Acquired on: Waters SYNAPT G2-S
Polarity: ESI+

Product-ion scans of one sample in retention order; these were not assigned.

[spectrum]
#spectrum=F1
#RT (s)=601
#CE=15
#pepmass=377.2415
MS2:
184.8852	51
184.8907	100
186.0931	42
186.9173	31
203.0110	33
221.1518	36
231.1066	27
239.0912	27
265.1933	27
281.0442	22
292.1270	61
296.1314	27
311.1251	69
323.1254	55

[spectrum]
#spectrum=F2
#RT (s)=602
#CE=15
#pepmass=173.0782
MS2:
105.0428	65
105.0463	42
118.0658	70
133.0759	43
134.0848	58
142.0686	69
143.0725	87
144.0824	100
145.0677	65

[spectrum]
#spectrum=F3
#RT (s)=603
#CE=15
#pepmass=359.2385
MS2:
128.9529	12
149.0269	9
161.0187	7
169.1711	9
184.9836	10
185.0588	9
211.1187	7
224.0301	9
263.9248	9
288.1285	9
343.1479	9
357.0672	9
359.2358	80
359.2420	100

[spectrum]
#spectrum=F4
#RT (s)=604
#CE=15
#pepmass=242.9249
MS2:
115.1220	47
120.0567	69
132.0565	47
147.0942	57
152.0593	47
156.0826	39
158.0966	51
159.0900	57
172.0921	71
185.0958	51
187.9583	61
213.1171	100
216.1384	59
224.1612	49

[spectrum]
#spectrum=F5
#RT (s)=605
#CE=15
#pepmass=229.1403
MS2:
133.1010	55
149.8745	93
150.0645	62
153.0050	64
159.1019	100
164.8476	83
172.8843	95
174.0772	88
189.1042	82
196.0864	74
203.1259	76
212.0719	67
225.2692	86
229.1415	98

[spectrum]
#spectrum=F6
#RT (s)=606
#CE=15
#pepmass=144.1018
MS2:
103.0511	29
115.0531	67
122.9877	22
127.0546	35
142.0620	29
144.1034	100

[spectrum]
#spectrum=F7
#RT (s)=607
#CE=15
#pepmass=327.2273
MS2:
112.8970	100
146.1240	75
148.0244	40
154.9692	46
175.1215	60
200.8712	46
230.1139	77
244.0983	54
283.0519	60
283.0953	87
284.1529	65
284.2886	50
287.0628	42
288.2712	56

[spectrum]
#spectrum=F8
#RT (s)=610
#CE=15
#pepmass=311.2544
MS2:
137.0975	100
160.1160	76
163.1503	76
164.8447	76
183.9221	71
187.1130	64
192.8117	64
194.9340	87
232.0792	56
259.0419	58
265.9217	87
273.1485	80
299.6848	64
306.7870	87

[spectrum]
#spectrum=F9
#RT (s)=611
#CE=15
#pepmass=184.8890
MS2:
131.0631	81
132.0719	78
147.1030	47
155.0579	100
156.0827	59
167.1142	66
168.9794	53

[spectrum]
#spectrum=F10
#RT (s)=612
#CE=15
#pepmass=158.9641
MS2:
128.0639	76
142.0541	62
145.0811	100
146.0623	35
156.0839	36

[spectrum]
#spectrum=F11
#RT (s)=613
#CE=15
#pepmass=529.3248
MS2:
121.0665	42
261.3054	42
285.0067	49
294.0064	59
302.0842	48
312.9098	44
337.9813	42
366.9884	58
367.2895	56
382.8484	39
438.9821	46
488.4243	52
514.3186	43
529.3277	100

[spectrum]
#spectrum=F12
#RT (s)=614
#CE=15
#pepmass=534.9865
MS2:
204.0678	49
209.9028	98
216.8343	90
270.7446	84
287.2751	53
328.2249	57
356.0650	57
396.4456	47
407.2178	47
456.3665	90
475.2469	67
490.9320	61
515.3212	100
529.0923	55

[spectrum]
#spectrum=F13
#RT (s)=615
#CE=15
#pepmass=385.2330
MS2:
102.1201	22
114.8913	21
133.0708	58
184.8897	100
184.9805	26
237.1219	57
262.0147	20
267.1259	28
269.0764	21
317.2051	55
343.1300	20
344.1364	43
346.8189	43
385.2318	21

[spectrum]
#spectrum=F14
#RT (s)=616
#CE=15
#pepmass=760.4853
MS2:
281.0523	100
284.8305	39
321.8499	62
330.8785	44
347.9185	69
361.9610	40
427.7312	50
672.4433	53
683.9085	61
694.9504	89
695.9462	58
701.2657	43
724.4500	39
726.4487	49

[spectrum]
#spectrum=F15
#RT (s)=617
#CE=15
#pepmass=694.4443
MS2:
245.1392	2
333.8636	2
371.0573	2
402.3728	2
451.9671	2
465.1356	2
474.3488	2
498.2115	2
509.0076	2
541.1410	2
651.8304	2
654.7957	2
690.7363	2
694.4424	100

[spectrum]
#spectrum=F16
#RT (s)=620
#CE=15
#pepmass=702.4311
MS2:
158.9689	50
184.0692	38
184.8906	92
225.0100	35
266.1411	41
331.2170	30
359.0190	30
410.7717	27
431.0273	36
601.2742	23
625.2897	33
628.4031	36
628.9049	100
630.4426	24

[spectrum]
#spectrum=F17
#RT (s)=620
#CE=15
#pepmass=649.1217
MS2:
122.9241	18
157.0800	16
158.9669	18
184.8846	19
226.9540	24
322.9656	18
495.6691	17
584.3721	38
601.6674	21
606.3887	100
606.4052	47
606.8804	61
615.3757	46
615.8875	16

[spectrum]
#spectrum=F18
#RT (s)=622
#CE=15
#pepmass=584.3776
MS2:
178.8995	1
272.2825	2
365.7200	1
369.0044	1
399.7708	2
506.7366	1
508.4838	2
527.3459	3
535.0198	1
561.7395	2
572.2514	1
575.3367	2
578.2057	1
584.3779	100

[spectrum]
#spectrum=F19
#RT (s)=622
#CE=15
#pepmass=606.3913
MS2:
156.0705	16
245.7742	17
249.8511	16
272.8969	19
301.9615	18
361.1546	15
436.0143	17
475.6622	15
512.0355	15
540.6722	41
561.7302	23
570.9503	17
606.3837	89
606.3928	100

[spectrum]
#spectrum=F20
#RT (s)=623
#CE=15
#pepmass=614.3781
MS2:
200.8629	51
216.9207	40
217.1038	44
217.8354	46
289.8807	39
321.2109	39
328.9287	46
463.1957	56
478.7449	54
495.2413	47
549.2115	42
571.3419	100
577.3691	75
596.5865	61

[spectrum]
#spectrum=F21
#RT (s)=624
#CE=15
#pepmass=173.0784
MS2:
103.0515	45
114.0658	19
115.0576	31
117.0550	20
121.0760	35
130.0848	100
144.0769	41
144.0826	37
147.0897	20
157.0903	48
159.0929	48
162.0856	35

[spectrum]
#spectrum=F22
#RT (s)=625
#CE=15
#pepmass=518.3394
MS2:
109.8533	3
114.9862	3
158.9529	3
263.0399	3
294.1936	3
299.7275	3
299.8587	3
302.8003	3
366.3788	3
388.9379	3
453.5200	3
479.4556	3
513.3253	3
518.3367	100

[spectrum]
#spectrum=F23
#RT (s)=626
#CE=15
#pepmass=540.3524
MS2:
197.1650	15
200.8568	25
241.0379	14
269.8508	13
269.8630	12
286.0786	14
314.0277	18
354.1222	19
374.2462	24
408.2111	23
422.3602	14
463.8402	13
499.3106	17
540.3505	100

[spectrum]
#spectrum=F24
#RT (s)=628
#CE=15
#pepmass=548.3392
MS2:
103.9867	100
129.0673	38
158.9690	34
180.0647	36
208.8795	43
266.9285	38
298.3429	43
340.0988	50
340.1543	40
384.3234	47
401.2497	45
412.9183	50
465.7440	40
523.3669	41

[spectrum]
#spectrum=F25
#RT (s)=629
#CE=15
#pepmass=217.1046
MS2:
108.0650	49
120.0632	70
125.0707	74
134.0562	40
135.0927	47
136.0750	42
148.1137	70
149.0843	50
158.0676	100
172.0890	98
176.1148	38
189.0459	38
202.0947	49
217.1077	78

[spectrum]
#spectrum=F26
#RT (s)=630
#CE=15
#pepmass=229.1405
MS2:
100.0122	57
118.0638	59
119.0801	89
122.9451	80
126.9105	86
130.0675	100
132.1619	88
138.9503	73
139.0436	55
158.1680	82
179.7792	89
187.1257	57
189.9120	59
203.1246	64

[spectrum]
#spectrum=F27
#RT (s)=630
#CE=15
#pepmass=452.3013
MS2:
172.9804	46
246.9019	39
252.0796	30
264.2205	32
290.7081	54
301.8804	30
317.8939	43
335.7404	61
372.8184	32
403.0653	35
410.1529	39
413.2694	100
413.8159	54
423.8662	30

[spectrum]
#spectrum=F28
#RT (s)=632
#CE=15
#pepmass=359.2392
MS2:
138.8830	4
149.9693	3
175.0346	4
175.0867	6
176.9772	5
189.1196	5
232.9814	4
285.0776	7
288.0501	5
292.0982	8
298.6714	4
301.2642	5
347.3003	10
359.2418	100

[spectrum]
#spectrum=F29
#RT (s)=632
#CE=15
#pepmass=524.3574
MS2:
116.8932	6
142.9360	2
171.1024	3
184.8894	7
208.9842	3
297.3471	2
320.7761	2
321.0018	2
338.1577	5
389.2532	3
445.7527	3
449.9053	4
481.3282	4
524.3577	100

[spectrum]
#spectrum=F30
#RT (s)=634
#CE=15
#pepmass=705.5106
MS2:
159.0363	4
206.9041	5
243.1607	4
250.8725	5
251.8587	4
281.1686	4
352.8056	5
363.4242	5
401.9297	4
453.9059	6
553.7588	6
647.9803	5
705.5051	100
705.5207	36

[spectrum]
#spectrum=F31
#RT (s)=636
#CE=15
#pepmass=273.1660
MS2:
103.0123	48
163.0927	31
172.1082	82
173.1055	27
176.0922	63
188.1429	29
189.0641	39
192.9255	39
193.1316	39
198.1272	32
198.9940	29
204.1711	37
242.1523	24
273.1678	100

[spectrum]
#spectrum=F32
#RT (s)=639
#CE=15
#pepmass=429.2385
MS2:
158.9634	47
179.1460	27
243.2487	42
260.7863	100
278.9260	49
295.9131	58
309.2751	29
311.2949	80
323.7526	28
326.8328	51
345.0743	53
366.4028	54
370.9221	28
396.0665	57

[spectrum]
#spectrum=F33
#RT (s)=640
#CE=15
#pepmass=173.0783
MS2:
144.0817	100
145.0790	37
157.0869	39
159.1053	27

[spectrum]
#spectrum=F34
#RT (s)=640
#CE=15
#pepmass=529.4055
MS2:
112.1008	29
122.9237	88
148.9261	32
257.0015	32
260.8656	72
324.9953	26
456.7180	35
461.3914	25
486.3085	31
488.3651	65
501.8827	29
502.2942	29
505.9088	40
529.4094	100

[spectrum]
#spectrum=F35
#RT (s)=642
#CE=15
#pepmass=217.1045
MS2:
108.1243	46
109.9339	63
119.0888	53
121.0681	89
132.0797	100
135.0414	61
135.0721	47
176.1079	63
178.1334	64
188.1382	47
189.0225	49
192.9552	44
194.8052	59
217.1054	42

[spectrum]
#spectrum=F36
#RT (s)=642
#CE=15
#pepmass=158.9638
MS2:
107.0619	79
119.0720	89
121.0766	100
156.0804	84
157.0855	95

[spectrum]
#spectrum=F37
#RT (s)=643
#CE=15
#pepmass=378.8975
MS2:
200.8651	73
201.0506	100
212.1425	48
218.8162	48
223.9911	45
245.0163	73
256.1467	58
286.1756	48
295.1819	52
313.0967	45
321.2017	79

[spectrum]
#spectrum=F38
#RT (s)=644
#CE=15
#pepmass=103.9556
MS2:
101.9474	100

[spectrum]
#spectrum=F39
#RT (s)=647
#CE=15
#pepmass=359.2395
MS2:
119.0828	3
146.0614	3
168.0685	3
182.9793	6
218.8329	4
224.0340	6
231.1058	3
247.2111	5
257.1863	4
306.1775	4
311.0812	3
359.2403	100

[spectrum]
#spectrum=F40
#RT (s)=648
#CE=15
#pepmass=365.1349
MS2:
143.0812	90
147.0622	46
159.0403	46
178.1082	41
207.1845	44
233.0998	56
265.0331	51
298.1966	39
315.1817	100
353.2359	46
365.1319	49

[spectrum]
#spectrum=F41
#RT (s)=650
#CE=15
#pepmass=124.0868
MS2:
115.9889	33
116.0111	24
117.9438	33
120.8750	41
122.0120	41
122.1169	38
124.0839	100

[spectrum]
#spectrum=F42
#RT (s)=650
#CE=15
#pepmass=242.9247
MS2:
109.0993	29
122.9056	52
149.0726	23
157.0877	33
166.0668	37
174.1237	44
175.0840	41
187.0784	26
187.0855	36
187.1165	42
192.8435	27
196.1126	37
205.8556	100
224.1846	23

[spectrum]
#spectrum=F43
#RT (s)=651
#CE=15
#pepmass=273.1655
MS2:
105.0710	80
145.0785	47
164.0543	62
171.0924	27
172.0999	42
173.1085	33
177.2208	60
178.0739	40
186.1140	44
203.1167	65
227.0899	31
229.0882	69
233.2019	42
273.1641	100

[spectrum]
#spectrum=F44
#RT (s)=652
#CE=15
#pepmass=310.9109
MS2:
106.0630	38
115.0519	51
153.0715	38
172.0893	74
202.1227	100
211.1487	54
218.9676	44
253.1680	48
286.3034	59

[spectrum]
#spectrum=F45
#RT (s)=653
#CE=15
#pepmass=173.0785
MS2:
115.0523	73
115.1579	100
127.1271	78
130.0628	63
132.0843	67
133.0631	80
134.0583	51
143.0742	43
145.0765	65
146.9641	53
150.9572	96
155.9167	45
159.1029	75
170.9701	88

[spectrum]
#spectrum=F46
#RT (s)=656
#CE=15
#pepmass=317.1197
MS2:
147.0787	23
161.1032	26
175.0955	40
181.0240	34
184.8877	30
201.8977	19
250.9542	32
257.1282	22
275.2024	18
280.1837	44
317.1202	100

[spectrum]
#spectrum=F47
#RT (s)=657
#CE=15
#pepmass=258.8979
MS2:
117.0696	46
123.0924	48
131.0669	37
132.0566	51
144.9838	46
145.0847	51
149.0865	100
163.1402	49
200.1171	37
206.1209	59
216.1281	34
223.1216	49
244.1710	76

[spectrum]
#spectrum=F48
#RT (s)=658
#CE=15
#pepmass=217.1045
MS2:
108.0827	53
115.9749	55
124.0836	79
125.9799	40
130.9078	56
157.0436	45
157.0649	71
160.1004	39
165.0720	48
174.0096	58
178.0645	47
194.9312	100
202.1139	65
213.2434	53

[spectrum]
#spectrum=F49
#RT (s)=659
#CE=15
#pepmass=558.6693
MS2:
182.0547	58
226.9509	68
302.9850	81
385.0064	55
389.7866	64
444.8395	55
472.5128	60
502.3333	100
504.9129	70
526.8492	94
534.2981	74
540.2097	55
542.6768	66
547.2094	55

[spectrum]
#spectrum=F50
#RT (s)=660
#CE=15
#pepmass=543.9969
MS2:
122.9251	40
132.9844	49
184.8907	41
200.8657	70
205.0838	41
326.8127	41
335.1623	46
363.3805	70
413.2698	43
441.0059	44
479.0819	52
511.9896	51
523.9889	100
524.3297	97

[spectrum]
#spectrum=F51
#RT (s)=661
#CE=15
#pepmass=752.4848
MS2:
126.8524	5
128.1407	5
181.0363	7
300.9130	6
378.8263	4
397.2208	4
415.7392	5
499.2503	4
508.3495	4
524.8023	4
567.0384	7
573.9728	4
738.0583	4
752.4849	100

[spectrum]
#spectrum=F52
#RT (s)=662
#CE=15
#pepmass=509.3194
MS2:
185.8856	13
242.9258	15
253.8085	13
294.2201	11
348.2516	11
374.9700	26
384.4146	13
393.1148	11
441.2973	24
449.4286	12
457.4796	13
482.2523	13
496.3503	13
509.3267	100

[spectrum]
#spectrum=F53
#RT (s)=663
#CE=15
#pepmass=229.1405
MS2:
100.9589	22
121.0880	24
122.0871	24
132.0546	21
132.0802	60
146.0944	25
158.0965	32
173.0955	18
174.0903	20
174.1336	37
185.1166	21
212.2404	24
214.1074	39
229.1367	100

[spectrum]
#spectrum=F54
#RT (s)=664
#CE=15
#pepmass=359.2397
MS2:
121.0628	3
166.0844	7
202.9771	3
224.0319	3
240.2651	3
313.1989	7
359.2415	100

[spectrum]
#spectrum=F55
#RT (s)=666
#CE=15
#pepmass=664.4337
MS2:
122.8421	1
164.0011	1
242.9290	1
382.0701	1
383.4323	2
412.9998	1
450.4208	1
500.3125	1
503.3601	1
519.4459	2
575.4056	1
594.3685	2
636.6807	1
664.4333	100

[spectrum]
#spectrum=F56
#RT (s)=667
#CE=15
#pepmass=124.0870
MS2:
107.0586	19
124.0867	100

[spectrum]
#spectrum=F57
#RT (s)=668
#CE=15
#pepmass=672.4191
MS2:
112.8951	8
222.9062	9
264.8532	12
370.9094	9
380.9989	10
411.3047	8
582.5339	9
631.2252	7
642.4058	10
642.4445	13
642.9235	22
643.4202	9
649.8899	8
672.4168	100

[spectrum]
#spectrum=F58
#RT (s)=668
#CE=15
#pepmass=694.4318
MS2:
204.0623	37
363.2804	33
428.2623	38
450.1448	26
498.2528	30
519.4142	32
521.0995	24
582.3918	28
583.1772	38
648.2574	25
652.4163	27
664.0961	25
664.4399	24
694.4402	100

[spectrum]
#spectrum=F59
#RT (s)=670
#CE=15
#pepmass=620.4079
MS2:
151.1892	3
153.8497	2
160.0899	3
189.2182	2
214.9169	3
254.2924	2
326.8282	2
358.3356	4
415.4940	3
440.6625	2
450.8011	3
504.9341	2
535.3900	3
620.4119	100

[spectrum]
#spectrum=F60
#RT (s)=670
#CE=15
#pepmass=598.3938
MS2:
122.9269	3
174.9395	1
200.8681	2
222.7549	2
267.2744	1
415.2935	1
423.4569	1
446.4213	1
449.7363	1
465.2348	1
480.3224	1
571.9596	1
573.4370	1
598.3937	100
